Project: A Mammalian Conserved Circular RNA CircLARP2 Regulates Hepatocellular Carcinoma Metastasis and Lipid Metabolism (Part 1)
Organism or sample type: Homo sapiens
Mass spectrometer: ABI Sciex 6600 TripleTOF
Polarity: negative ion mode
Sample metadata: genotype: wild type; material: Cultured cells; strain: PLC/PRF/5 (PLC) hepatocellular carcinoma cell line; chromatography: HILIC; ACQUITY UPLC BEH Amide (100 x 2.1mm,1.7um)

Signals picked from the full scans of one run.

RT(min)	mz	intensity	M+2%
2.57	333.090	6.5e3	8
2.57	289.101	5.0e3	-
2.57	415.094	1.6e3	24
2.57	171.057	1.5e3	-
2.57	74.007	1.4e3	-
2.58	391.048	2.1e3	36
2.58	290.101	1.0e3	-
2.58	355.071	1.0e3	-
2.59	577.162	1.2e3	-
2.59	734.459	1.1e3	-
2.61	660.425	1.1e3	-
2.62	107.036	1.2e3	-
2.63	708.449	2.6e3	-
2.63	634.407	2.4e3	-
2.63	267.168	1.1e3	-
2.64	306.057	1.6e3	-
2.65	200.056	1.7e3	-
2.65	146.965	1.2e3	-
2.65	111.019	1.1e3	-
2.67	141.016	3.9e3	-
2.67	217.001	1.7e3	-
2.68	234.097	1.8e3	-
2.70	761.580	3.2e3	16
2.70	123.901	1.2e3	-
2.70	487.302	1.2e3	38
2.71	301.159	8.1e3	-
2.71	267.172	2.7e3	-
2.71	125.899	1.1e3	-
2.71	608.356	1.0e3	-
2.73	584.310	1.1e3	-
2.74	225.124	1.2e3	-
2.74	534.322	1.1e3	-
2.75	112.051	8.0e3	-
2.75	190.036	3.4e3	-
2.75	273.123	2.8e3	-
2.75	245.092	2.2e3	-
2.75	518.144	1.2e3	-
2.75	394.117	1.1e3	-
2.75	132.867	1.0e3	-
2.76	135.050	3.0e3	-
2.76	266.088	2.9e3	-
2.76	315.089	2.7e3	-
2.76	554.288	1.3e3	-
2.76	398.035	1.2e3	-
2.76	351.130	1.0e3	-
2.77	321.095	8.2e3	14
2.77	270.074	6.6e3	43
2.77	552.270	4.3e3	-
2.77	452.121	2.7e3	-
2.77	306.065	1.6e3	-
2.77	530.292	1.1e3	-
2.77	308.118	1.1e3	-
2.77	215.013	1.0e3	-
2.79	237.094	4.9e3	-
2.79	540.171	3.5e3	-
2.79	213.016	3.4e3	-
2.79	528.268	3.2e3	-
2.79	255.113	2.3e3	-
2.79	330.056	2.2e3	-
2.79	226.146	2.0e3	-
2.79	164.033	1.4e3	-
2.79	182.154	1.4e3	-
2.79	415.260	1.2e3	-
2.79	497.161	1.1e3	-
2.80	333.094	4.3e3	-
2.80	259.111	4.0e3	-
2.80	231.081	2.9e3	-
2.80	231.028	2.4e3	-
2.80	289.099	2.2e3	-
2.80	287.145	1.9e3	-
2.80	180.034	1.7e3	-
2.80	440.138	1.4e3	-
2.80	225.127	1.4e3	-
2.80	709.505	1.3e3	-
2.80	331.132	1.0e3	-
2.81	506.288	4.7e3	-
2.81	398.032	1.5e3	-
2.81	255.235	1.4e3	-
2.81	422.128	1.4e3	-
2.81	405.042	1.2e3	-
2.81	322.099	1.1e3	-
2.81	341.111	1.1e3	-
2.81	564.246	1.1e3	-
2.82	395.135	4.0e3	-
2.82	324.085	3.9e3	48
2.82	738.535	2.9e3	-
2.82	197.092	1.7e3	-
2.82	500.106	1.6e3	-
2.82	317.147	1.2e3	-
2.83	244.095	6.2e3	-
2.83	163.007	5.8e3	-
2.83	224.026	4.3e3	-
2.83	250.096	4.2e3	-
2.83	94.981	1.7e3	-
2.83	795.637	1.7e3	-
2.83	381.134	1.6e3	-
2.83	301.121	1.5e3	-
2.83	134.865	1.0e3	-
2.84	355.070	4.9e3	-
2.84	406.038	3.3e3	-
